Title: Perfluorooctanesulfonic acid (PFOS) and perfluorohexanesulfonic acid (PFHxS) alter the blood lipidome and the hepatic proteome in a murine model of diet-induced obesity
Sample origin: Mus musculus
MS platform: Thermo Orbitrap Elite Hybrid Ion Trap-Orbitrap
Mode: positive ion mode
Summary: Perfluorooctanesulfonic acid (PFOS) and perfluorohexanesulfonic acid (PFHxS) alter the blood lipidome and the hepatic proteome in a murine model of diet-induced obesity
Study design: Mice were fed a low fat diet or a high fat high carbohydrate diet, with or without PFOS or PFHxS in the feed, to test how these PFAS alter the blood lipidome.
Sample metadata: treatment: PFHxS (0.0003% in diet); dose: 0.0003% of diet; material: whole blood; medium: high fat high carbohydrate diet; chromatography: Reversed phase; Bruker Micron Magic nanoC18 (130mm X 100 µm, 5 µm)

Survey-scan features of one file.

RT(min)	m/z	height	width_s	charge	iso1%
0.21	395.062	1.8e4	12	-	-
0.21	471.060	1.6e4	21	-	-
0.21	397.042	1.3e4	17	-	-
2.48	390.961	1.6e4	25	-	-
2.55	413.061	9.5e3	12	-	-
2.69	360.884	4.4e3	17	-	-
2.69	424.306	3.7e3	17	-	-
2.69	378.894	3.1e3	17	-	-
2.69	451.215	2.6e3	17	-	-
2.69	382.904	2.3e3	22	-	-
2.69	364.879	2.3e3	20	-	-
2.76	376.945	7.8e3	28	-	-
2.76	363.018	3.7e3	15	-	-
2.76	369.106	2.5e3	20	-	-
2.83	362.929	7.1e3	20	-	-
2.83	425.287	6.5e3	33	1	23
2.83	368.888	3.5e3	26	-	-
2.83	469.328	3.1e3	18	-	-
2.83	352.872	2.7e3	18	-	-
2.83	415.273	2.7e3	18	-	-
2.83	366.924	2.6e3	18	-	-
2.83	442.871	2.6e3	26	-	-
2.83	376.899	2.5e3	13	-	-
2.83	421.329	2.4e3	21	-	-
2.83	442.300	2.4e3	18	-	-
2.83	452.870	2.2e3	28	-	-
2.83	370.897	2.1e3	13	-	-
2.83	384.912	2.0e3	13	-	-
2.83	362.024	1.9e3	22	-	-
2.83	454.867	1.8e3	23	-	-
2.83	385.235	1.8e3	18	-	-
2.91	391.016	1.0e4	29	1	10
2.91	541.120	9.7e3	42	1	40
2.91	428.855	2.7e3	21	-	-
2.91	350.864	2.6e3	27	-	-
2.91	350.893	2.5e3	25	-	-
2.91	357.203	2.2e3	22	-	-
2.91	350.987	2.1e3	22	-	-
2.91	470.098	1.8e3	26	-	-
2.91	356.881	1.7e3	13	-	-
2.91	412.876	1.6e3	24	-	-
2.91	368.902	1.5e3	21	-	-
2.91	492.817	1.4e3	24	-	-
2.91	350.876	1.2e3	13	-	-
2.91	481.153	1.1e3	25	-	-
2.94	400.936	4.2e3	21	-	-
2.94	428.931	2.8e3	22	-	-
2.94	527.068	2.2e3	38	-	-
2.94	454.940	2.2e3	25	-	-
2.94	438.974	2.2e3	24	-	-
2.94	414.839	2.1e3	26	-	-
2.94	424.996	2.1e3	16	-	-
2.94	356.909	2.0e3	26	-	-
2.94	495.063	1.8e3	25	-	-
2.94	506.832	1.5e3	30	-	-
2.94	616.139	1.4e3	33	-	-
2.94	394.904	1.3e3	12	-	-
2.94	486.858	1.2e3	27	-	-
2.94	388.887	1.2e3	18	-	-
2.94	490.853	1.1e3	48	-	-
2.94	472.843	9.7e2	25	-	-
2.98	430.913	4.3e3	19	-	-
2.98	424.897	3.4e3	24	-	-
2.98	613.180	3.1e3	189	1	41
2.98	377.000	2.6e3	21	-	-
2.98	406.892	1.8e3	21	-	-
2.98	691.137	1.6e3	21	-	-
2.98	520.847	1.5e3	25	-	-
2.98	540.159	1.3e3	174	-	-
2.98	635.126	1.3e3	17	-	-
2.98	590.914	1.2e3	15	-	-
2.98	637.093	1.2e3	29	-	-
2.98	782.187	1.1e3	21	-	-
2.98	460.957	1.1e3	17	-	-
2.98	566.888	1.0e3	17	-	-
3.05	601.087	1.8e3	33	-	-
3.05	1234.359	1.7e3	21	-	-
3.05	759.222	1.3e3	31	-	-
3.05	708.169	1.2e3	24	-	-
3.05	448.099	1.0e3	15	-	-
3.05	911.215	9.4e2	15	-	-
3.05	502.092	9.2e2	15	-	-
3.05	624.236	8.8e2	21	-	-
3.10	908.238	1.8e4	21	1	75
3.10	924.269	1.7e4	21	1	80
3.10	998.288	1.6e4	21	1	97
3.10	547.618	7.6e3	21	2	99
3.10	621.136	7.1e3	19	2	110
3.10	1294.363	6.8e3	27	-	-
3.10	839.175	5.3e3	21	1	80
3.10	982.256	5.1e3	21	1	96
3.10	1151.280	5.1e3	21	1	84
3.10	1226.299	3.7e3	21	1	111
3.10	981.278	3.6e3	25	1	75
3.10	774.253	3.2e3	21	1	62
3.10	1225.300	2.9e3	19	-	-
3.10	428.074	2.9e3	28	-	-
3.10	1086.322	2.8e3	19	1	106
3.10	560.871	2.8e3	19	-	-
3.10	1003.243	2.7e3	25	1	79
3.10	428.574	2.7e3	15	1	33
3.10	1056.274	2.5e3	21	1	97
3.10	929.225	2.5e3	30	1	70
3.10	615.139	2.5e3	33	-	-
3.10	928.266	2.5e3	19	1	49
3.10	510.608	2.2e3	24	-	-
3.10	1160.340	2.2e3	19	1	108
3.10	658.145	2.2e3	19	2	103
3.10	473.099	2.1e3	19	2	55
3.10	1368.381	2.1e3	16	1	106
3.10	779.230	2.0e3	21	-	-
3.10	1003.285	1.8e3	21	-	-
3.10	730.718	1.8e3	12	2	99
3.10	687.182	1.8e3	25	-	-
3.10	864.266	1.7e3	21	-	-
3.10	539.129	1.4e3	12	2	92
3.10	466.082	1.4e3	19	-	-
3.10	1012.304	1.1e3	12	1	95
3.10	1204.312	1.1e3	11	1	119
3.10	465.583	1.0e3	25	-	-
3.10	1442.400	1.0e3	12	1	114
3.10	1279.333	1.0e3	15	-	-
3.10	938.285	9.8e2	12	1	70
3.10	614.646	9.7e2	11	-	-
3.10	1299.319	8.9e2	12	-	-
3.10	779.209	8.1e2	12	-	-
3.14	1295.363	9.2e3	19	1	101
3.14	584.127	7.9e3	16	2	101
3.14	963.250	7.8e3	25	1	90
3.14	889.232	7.5e3	22	1	72
3.14	1077.262	6.2e3	25	1	108
3.14	1130.293	2.5e3	19	1	82
3.14	913.194	2.4e3	25	1	81
3.14	1235.360	2.0e3	17	1	92
3.14	743.192	1.6e3	27	-	-
3.14	865.267	1.6e3	16	-	-
3.14	595.137	1.6e3	25	-	-
3.14	858.204	1.5e3	30	-	-
3.14	688.179	1.3e3	19	-	-
3.14	1300.320	1.2e3	16	1	94
3.14	576.138	1.2e3	12	2	93
3.14	873.201	1.1e3	9	-	-
3.14	613.148	1.1e3	12	2	84
3.14	725.164	9.6e2	24	-	-
3.14	669.155	9.5e2	19	-	-
3.14	1446.398	8.8e2	9	-	-
3.14	987.211	7.9e2	12	-	-
3.14	1278.332	7.6e2	12	-	-
3.19	1037.269	1.9e4	22	1	90
3.19	1111.288	1.6e4	22	1	109
3.19	1185.307	1.3e4	22	1	113
3.19	815.213	1.0e4	25	1	79
3.19	1260.326	5.4e3	20	1	87
3.19	1259.326	3.7e3	22	-	-
3.19	512.951	2.1e3	11	-	-
3.19	521.118	1.9e3	27	-	-
3.19	799.182	1.4e3	20	1	72
3.19	1334.345	1.4e3	12	1	100
3.19	376.975	1.1e3	24	-	-
3.19	1409.365	1.0e3	12	1	64
3.19	1333.345	9.4e2	9	-	-
3.19	436.890	9.3e2	19	-	-
3.19	523.114	6.6e2	15	-	-
3.32	402.963	1.1e4	9	-	-
3.32	372.886	3.3e3	9	-	-
3.32	431.067	2.9e3	15	-	-
3.41	364.992	9.4e2	9	-	-
3.44	378.939	1.7e3	5	-	-
3.46	394.951	1.6e3	7	-	-
3.46	400.968	1.5e3	7	-	-
3.50	541.121	9.0e3	12	-	-
3.50	615.139	2.7e3	12	-	-
3.50	543.117	2.3e3	14	1	36
3.50	759.222	1.5e3	22	-	-
3.50	617.136	1.3e3	12	-	-
3.50	397.095	8.5e2	7	-	-
3.50	528.069	6.9e2	12	-	-
3.50	361.063	6.6e2	9	-	-
3.50	557.095	6.4e2	56	-	-
3.53	686.200	3.2e3	143	1	39
3.53	529.072	7.3e2	12	-	-
3.59	670.174	9.1e2	87	-	-
3.59	380.814	7.5e2	14	-	-
3.61	486.859	8.4e3	9	-	-
3.61	372.926	4.5e3	10	-	-
3.61	392.793	2.7e3	5	-	-
3.61	406.924	2.5e3	5	-	-
3.61	602.914	2.4e3	12	-	-
3.61	382.825	2.0e3	7	-	-
3.61	432.777	1.6e3	5	-	-
3.61	410.796	1.5e3	7	-	-
3.61	414.775	1.4e3	5	-	-
3.61	352.859	1.4e3	7	-	-
3.63	681.228	6.9e2	26	-	-
3.63	654.665	6.7e2	9	-	-
3.70	414.828	1.4e3	22	-	-
3.70	392.846	1.1e3	25	-	-
3.72	424.897	3.8e3	21	-	-
3.72	425.287	2.2e3	30	-	-
3.72	560.871	2.0e3	32	-	-
